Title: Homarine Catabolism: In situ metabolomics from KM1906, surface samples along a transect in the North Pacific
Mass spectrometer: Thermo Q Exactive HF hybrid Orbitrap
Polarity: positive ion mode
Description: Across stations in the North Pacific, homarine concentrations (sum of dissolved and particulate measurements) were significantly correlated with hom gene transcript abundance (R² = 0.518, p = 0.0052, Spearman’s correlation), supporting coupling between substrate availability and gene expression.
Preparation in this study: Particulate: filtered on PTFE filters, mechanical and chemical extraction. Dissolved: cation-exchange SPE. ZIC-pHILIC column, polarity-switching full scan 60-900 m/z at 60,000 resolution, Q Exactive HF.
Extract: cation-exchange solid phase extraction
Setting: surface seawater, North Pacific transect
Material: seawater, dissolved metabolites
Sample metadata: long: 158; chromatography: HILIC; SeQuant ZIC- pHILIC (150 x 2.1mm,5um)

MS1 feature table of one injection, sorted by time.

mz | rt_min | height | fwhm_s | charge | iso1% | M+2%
67.042 | 0.13 | 8.4e4 | 6 | - | - | -
227.363 | 0.13 | 6.4e4 | 6 | - | - | -
199.054 | 0.13 | 3.9e4 | 6 | - | - | -
312.229 | 0.15 | 7.5e4 | 10 | - | - | -
436.177 | 0.15 | 7.1e4 | 4 | - | - | -
141.114 | 0.15 | 6.9e4 | 7 | - | - | -
90.111 | 0.15 | 3.1e4 | 18 | - | - | -
365.104 | 0.16 | 6.6e4 | 6 | - | - | -
75.103 | 0.16 | 5.1e4 | 6 | - | - | -
207.018 | 0.16 | 4.1e4 | 18 | - | - | -
138.066 | 0.16 | 2.5e4 | 21 | - | - | -
96.056 | 0.18 | 4.3e4 | 14 | - | - | -
228.232 | 0.18 | 4.2e4 | 21 | - | - | -
117.114 | 0.18 | 2.6e4 | 6 | - | - | -
158.097 | 0.21 | 3.5e4 | 11 | - | - | -
302.306 | 0.21 | 1.8e4 | 6 | - | - | -
521.359 | 0.23 | 6.9e4 | 24 | - | - | -
150.128 | 0.23 | 2.1e4 | 21 | - | - | -
108.045 | 0.23 | 2.0e4 | 24 | - | - | -
213.094 | 0.23 | 1.6e4 | 16 | - | - | -
152.128 | 0.23 | 1.5e4 | 10 | - | - | -
117.103 | 0.24 | 3.2e4 | 37 | - | - | -
149.117 | 0.24 | 2.6e4 | 17 | - | - | -
164.107 | 0.24 | 1.7e4 | 7 | - | - | -
358.201 | 0.26 | 5.8e4 | 87 | - | - | -
179.064 | 0.26 | 3.9e4 | 28 | - | - | -
84.058 | 0.26 | 2.8e4 | 22 | - | - | -
388.212 | 0.26 | 2.8e4 | 36 | - | - | -
460.270 | 0.26 | 2.1e4 | 35 | - | - | -
141.113 | 0.27 | 7.3e4 | 6 | - | - | -
95.019 | 0.27 | 3.6e4 | 21 | - | - | -
225.135 | 0.27 | 2.7e4 | 33 | - | - | -
356.280 | 0.27 | 2.4e4 | 20 | - | - | -
145.097 | 0.27 | 2.2e4 | 9 | - | - | -
101.060 | 0.27 | 1.9e4 | 33 | - | - | -
218.212 | 0.27 | 1.9e4 | 19 | - | - | -
141.983 | 0.27 | 1.5e4 | 5 | - | - | -
208.128 | 0.29 | 3.3e4 | 81 | - | - | -
193.002 | 0.29 | 2.5e4 | 15 | - | - | -
427.141 | 0.29 | 2.4e4 | 6 | - | - | -
230.916 | 0.29 | 2.0e4 | 8 | - | - | -
104.037 | 0.29 | 1.9e4 | 26 | - | - | -
186.953 | 0.30 | 2.4e4 | 22 | - | - | -
371.327 | 0.30 | 2.2e4 | 7 | - | - | -
155.107 | 0.30 | 1.8e4 | 33 | - | - | -
234.918 | 0.32 | 3.4e4 | 61 | - | - | -
116.053 | 0.32 | 2.8e4 | 20 | - | - | -
181.015 | 0.34 | 2.0e4 | 22 | - | - | -
159.102 | 0.34 | 1.8e4 | 15 | - | - | -
115.095 | 0.35 | 4.6e4 | 6 | - | - | -
107.967 | 0.35 | 4.0e4 | 47 | - | - | -
171.102 | 0.35 | 1.6e4 | 13 | - | - | -
169.134 | 0.35 | 1.6e4 | 8 | - | - | -
136.062 | 0.35 | 1.5e4 | 16 | - | - | -
88.022 | 0.35 | 1.5e4 | 41 | - | - | -
272.138 | 0.37 | 2.3e4 | 21 | - | - | -
170.154 | 0.37 | 2.3e4 | 28 | - | - | -
123.117 | 0.37 | 1.8e4 | 63 | - | - | -
154.086 | 0.37 | 1.7e4 | 41 | - | - | -
151.112 | 0.37 | 1.6e4 | 9 | - | - | -
482.406 | 0.37 | 1.6e4 | 18 | - | - | -
141.113 | 0.38 | 6.6e4 | 6 | - | - | -
288.113 | 0.38 | 5.9e4 | 74 | - | - | -
384.359 | 0.38 | 4.3e4 | 34 | - | - | -
234.134 | 0.38 | 2.2e4 | 7 | - | - | -
354.994 | 0.38 | 1.9e4 | 17 | - | - | -
318.301 | 0.38 | 1.8e4 | 11 | - | - | -
228.123 | 0.38 | 1.6e4 | 18 | - | - | -
77.039 | 0.40 | 1.5e4 | 4 | - | - | -
178.986 | 0.41 | 2.5e4 | 40 | - | - | -
313.176 | 0.41 | 2.1e4 | 45 | - | - | -
172.097 | 0.41 | 2.0e4 | 24 | - | - | -
227.201 | 0.41 | 1.7e4 | 8 | - | - | -
262.238 | 0.41 | 1.6e4 | 22 | - | - | -
141.983 | 0.41 | 1.6e4 | 34 | - | - | -
286.213 | 0.43 | 3.3e4 | 38 | - | - | -
255.075 | 0.43 | 3.2e4 | 60 | - | - | -
211.108 | 0.43 | 2.7e4 | 42 | - | - | -
399.395 | 0.43 | 1.6e4 | 20 | - | - | -
168.158 | 0.43 | 1.5e4 | 9 | - | - | -
193.134 | 0.46 | 2.1e4 | 39 | - | - | -
270.038 | 0.46 | 1.9e4 | 38 | - | - | -
141.091 | 0.46 | 1.7e4 | 48 | - | - | -
156.102 | 0.46 | 1.6e4 | 38 | - | - | -
342.108 | 0.48 | 5.9e4 | 84 | - | - | -
288.253 | 0.48 | 1.6e4 | 31 | - | - | -
427.141 | 0.48 | 1.6e4 | 4 | - | - | -
287.121 | 0.49 | 2.4e4 | 23 | - | - | -
97.992 | 0.49 | 2.4e4 | 43 | - | - | -
156.991 | 0.49 | 2.2e4 | 25 | - | - | -
382.130 | 0.49 | 1.6e4 | 28 | - | - | -
168.946 | 0.51 | 3.6e4 | 76 | - | - | -
314.148 | 0.51 | 2.4e4 | 35 | - | - | -
273.254 | 0.52 | 2.6e4 | 24 | - | - | -
67.030 | 0.52 | 1.5e4 | 20 | - | - | -
381.384 | 0.54 | 1.9e4 | 27 | - | - | -
437.346 | 0.54 | 1.8e4 | 43 | - | - | -
117.066 | 0.55 | 1.7e4 | 40 | - | - | -
256.059 | 0.57 | 2.4e4 | 74 | - | - | -
159.157 | 0.57 | 1.7e4 | 23 | - | - | -
316.321 | 0.57 | 1.5e4 | 11 | - | - | -
227.354 | 0.58 | 1.9e4 | 10 | - | - | -
371.327 | 0.58 | 1.9e4 | 24 | - | - | -
133.064 | 0.58 | 1.9e4 | 23 | - | - | -
164.067 | 0.58 | 1.6e4 | 27 | - | - | -
184.038 | 0.61 | 3.2e4 | 57 | - | - | -
111.081 | 0.61 | 1.7e4 | 31 | - | - | -
141.113 | 0.63 | 7.0e4 | 9 | - | - | -
382.877 | 0.63 | 2.1e4 | 40 | - | - | -
306.181 | 0.65 | 1.5e4 | 24 | - | - | -
338.056 | 0.66 | 2.3e4 | 61 | - | - | -
123.041 | 0.68 | 1.9e4 | 64 | - | - | -
65.027 | 0.68 | 1.7e4 | 16 | - | - | -
153.077 | 0.69 | 1.5e4 | 12 | - | - | -
227.349 | 0.71 | 1.8e4 | 12 | - | - | -
422.870 | 0.71 | 1.7e4 | 23 | - | - | -
533.280 | 0.71 | 1.4e4 | 10 | - | - | -
112.095 | 0.72 | 8.1e4 | 82 | - | - | -
93.041 | 0.72 | 5.4e4 | 38 | - | - | -
198.149 | 0.72 | 1.6e4 | 15 | - | - | -
226.211 | 0.77 | 1.8e4 | 32 | - | - | -
383.114 | 0.77 | 1.7e4 | 24 | - | - | -
166.050 | 0.77 | 1.6e4 | 22 | - | - | -
196.081 | 0.77 | 1.4e4 | 39 | - | - | -
183.030 | 0.80 | 2.1e4 | 76 | - | - | -
141.113 | 0.82 | 6.7e4 | 10 | - | - | -
243.055 | 0.82 | 3.5e4 | 82 | - | - | -
339.088 | 0.82 | 2.5e4 | 55 | - | - | -
191.111 | 0.82 | 1.8e4 | 78 | - | - | -
399.891 | 0.82 | 1.8e4 | 45 | - | - | -
318.028 | 0.83 | 3.1e4 | 71 | - | - | -
464.374 | 0.83 | 1.7e4 | 8 | - | - | -
264.160 | 0.85 | 1.7e4 | 34 | - | - | -
181.015 | 0.86 | 1.5e4 | 48 | - | - | -
141.114 | 0.89 | 6.5e4 | 10 | - | - | -
78.956 | 0.94 | 1.8e4 | 53 | - | - | -
107.061 | 0.96 | 4.8e4 | 17 | - | - | -
478.866 | 0.96 | 2.4e4 | 37 | - | - | -
322.910 | 0.96 | 1.7e4 | 67 | - | - | -
259.170 | 0.96 | 1.5e4 | 29 | - | - | -
130.123 | 0.96 | 1.5e4 | 6 | - | - | -
97.040 | 0.97 | 7.4e4 | 19 | - | - | -
96.045 | 0.97 | 7.1e4 | 22 | - | - | -
96.056 | 0.97 | 5.5e4 | 8 | - | - | -
69.045 | 0.97 | 4.6e4 | 19 | - | - | -
85.051 | 0.97 | 4.4e4 | 6 | - | - | -
120.056 | 0.97 | 4.2e4 | 9 | - | - | -
103.087 | 0.97 | 3.2e4 | 64 | - | - | -
110.072 | 0.97 | 2.8e4 | 19 | - | - | -
123.056 | 0.97 | 2.7e4 | 17 | - | - | -
70.041 | 0.97 | 2.7e4 | 10 | - | - | -
144.081 | 0.97 | 2.6e4 | 9 | - | - | -
121.051 | 0.97 | 2.0e4 | 6 | - | - | -
106.066 | 0.97 | 2.0e4 | 21 | - | - | -
120.081 | 0.97 | 1.9e4 | 25 | - | - | -
72.045 | 0.97 | 1.7e4 | 16 | - | - | -
108.045 | 0.97 | 1.7e4 | 19 | - | - | -
105.070 | 0.97 | 1.5e4 | 8 | - | - | -
84.057 | 0.99 | 2.8e4 | 27 | - | - | -
125.082 | 0.99 | 2.8e4 | 7 | - | - | -
680.481 | 0.99 | 2.3e4 | 61 | - | - | -
159.022 | 0.99 | 1.9e4 | 19 | - | - | -
354.994 | 0.99 | 1.7e4 | 12 | - | - | -
126.066 | 0.99 | 1.6e4 | 31 | - | - | -
113.071 | 1.00 | 2.5e4 | 19 | - | - | -
416.374 | 1.00 | 1.9e4 | 20 | - | - | -
124.040 | 1.00 | 1.8e4 | 19 | - | - | -
113.046 | 1.00 | 1.8e4 | 20 | - | - | -
124.112 | 1.00 | 1.7e4 | 34 | - | - | -
151.112 | 1.00 | 1.5e4 | 19 | - | - | -
136.062 | 1.02 | 1.6e4 | 12 | - | - | -
226.053 | 1.03 | 3.4e4 | 36 | - | - | -
306.181 | 1.03 | 1.9e4 | 21 | - | - | -
371.327 | 1.03 | 1.5e4 | 6 | - | - | -
213.093 | 1.05 | 1.5e4 | 55 | - | - | -
278.212 | 1.06 | 1.6e4 | 11 | - | - | -
130.065 | 1.06 | 1.5e4 | 5 | - | - | -
223.977 | 1.08 | 4.6e4 | 87 | - | - | -
140.082 | 1.08 | 1.6e4 | 15 | - | - | -
354.051 | 1.10 | 3.3e4 | 57 | - | - | -
334.945 | 1.10 | 1.7e4 | 64 | - | - | -
180.102 | 1.10 | 1.6e4 | 36 | - | - | -
185.184 | 1.10 | 1.6e4 | 29 | - | - | -
127.074 | 1.11 | 4.3e4 | 7 | - | - | -
256.264 | 1.11 | 3.3e4 | 46 | - | - | -
112.112 | 1.11 | 1.6e4 | 31 | - | - | -
146.980 | 1.13 | 5.6e4 | 87 | - | - | -
111.067 | 1.13 | 3.0e4 | 25 | - | - | -
399.395 | 1.14 | 1.5e4 | 19 | - | - | -
141.113 | 1.16 | 7.9e4 | 12 | - | - | -
227.340 | 1.16 | 1.9e4 | 26 | - | - | -
262.238 | 1.16 | 1.8e4 | 29 | - | - | -
230.175 | 1.16 | 1.5e4 | 10 | - | - | -
234.185 | 1.19 | 3.0e4 | 53 | - | - | -
312.041 | 1.19 | 2.4e4 | 42 | - | - | -
243.207 | 1.19 | 2.3e4 | 12 | - | - | -
360.181 | 1.19 | 1.9e4 | 41 | - | - | -
89.060 | 1.19 | 1.7e4 | 75 | - | - | -
263.042 | 1.19 | 1.6e4 | 14 | - | - | -
188.027 | 1.19 | 1.5e4 | 35 | - | - | -
